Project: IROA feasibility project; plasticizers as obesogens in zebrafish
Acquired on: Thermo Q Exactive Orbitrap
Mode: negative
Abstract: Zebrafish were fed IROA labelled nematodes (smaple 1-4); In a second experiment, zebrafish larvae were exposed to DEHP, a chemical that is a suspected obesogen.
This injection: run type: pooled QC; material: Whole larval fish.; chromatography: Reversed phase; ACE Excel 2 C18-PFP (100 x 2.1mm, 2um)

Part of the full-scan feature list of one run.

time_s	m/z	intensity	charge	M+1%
120	88.901	1.0e5	-	-
121	115.004	1.1e5	-	-
121	157.012	8.3e4	-	-
121	100.988	7.1e4	-	-
121	232.974	1.3e5	-	-
121	164.927	8.1e4	-	-
122	129.019	1.7e5	1	9
122	88.901	8.7e4	-	-
123	222.991	2.2e5	1	8
123	102.956	7.2e4	-	-
124	89.075	1.8e5	-	-
124	88.899	1.4e5	-	-
125	215.018	3.3e5	1	9
125	160.999	1.2e5	-	-
125	229.069	3.8e5	1	10
125	291.039	1.3e5	1	14
125	276.987	1.3e5	1	6
125	147.030	2.4e5	1	7
125	88.965	1.7e5	-	-
125	221.066	9.1e4	-	-
125	215.073	6.7e4	-	-
125	232.998	3.5e5	1	7
125	143.032	8.3e4	-	-
127	184.000	1.3e5	-	-
127	100.988	8.4e4	-	-
128	88.965	1.6e5	-	-
128	89.075	1.9e5	-	-
128	88.899	9.7e4	-	-
129	88.901	1.3e5	-	-
129	242.943	8.4e4	-	-
130	188.056	1.6e5	1	9
131	147.066	1.8e5	1	4
131	133.050	2.1e5	1	7
131	88.040	9.9e4	-	-
131	198.074	4.4e5	1	8
131	72.992	2.4e5	1	2
131	198.038	1.3e5	-	-
132	260.045	2.6e5	1	11
132	152.047	1.2e5	-	-
132	174.077	9.9e4	-	-
132	132.995	8.2e4	-	-
132	145.036	1.4e5	-	-
132	304.034	7.6e4	-	-
133	160.842	7.6e4	-	-
133	99.008	6.5e4	-	-
133	162.839	7.3e4	-	-
135	228.996	2.6e5	1	7
135	185.007	2.2e5	-	-
135	257.028	1.6e5	1	6
135	99.008	1.2e5	-	-
135	206.989	6.7e4	-	-
135	89.075	2.1e5	-	-
135	139.001	1.4e5	-	-
135	174.978	7.3e4	-	-
135	73.029	3.1e5	-	-
135	88.899	1.9e5	-	-
135	89.010	1.5e5	-	-
136	188.002	2.5e5	-	-
136	90.992	2.7e5	-	-
136	243.049	2.1e5	1	11
137	215.018	4.7e5	1	7
137	160.998	1.5e5	-	-
137	101.024	1.2e5	-	-
137	320.977	9.3e4	-	-
137	143.032	1.7e5	-	-
138	215.073	2.1e5	1	11
138	276.987	1.5e5	-	-
138	232.998	3.2e5	1	8
138	89.076	1.8e5	-	-
138	291.039	1.6e5	-	-
138	89.075	2.2e5	-	-
139	88.901	1.3e5	-	-
141	89.076	1.0e5	-	-
141	89.010	1.6e5	-	-
142	190.928	9.1e4	-	-
142	129.019	1.8e5	1	4
143	173.009	4.8e5	1	7
143	146.939	7.7e4	-	-
144	89.075	1.4e5	-	-
144	242.943	9.3e4	-	-
145	198.936	1.1e5	-	-
146	263.004	6.8e4	-	-
147	219.014	8.2e4	-	-
147	197.068	1.9e5	-	-
148	241.022	3.2e5	1	8
148	194.049	1.6e5	1	4
148	89.075	1.9e5	-	-
148	88.899	1.8e5	-	-
148	100.988	9.6e4	-	-
148	174.077	1.6e5	1	13
149	148.954	8.1e4	-	-
149	266.062	7.1e4	-	-
149	132.995	1.3e5	-	-
149	88.901	8.8e4	-	-
149	260.046	3.2e5	-	-
149	146.946	7.0e4	-	-
149	131.090	1.7e5	-	-
149	117.019	1.3e5	-	-
150	136.108	1.1e5	-	-
150	304.034	8.5e4	-	-
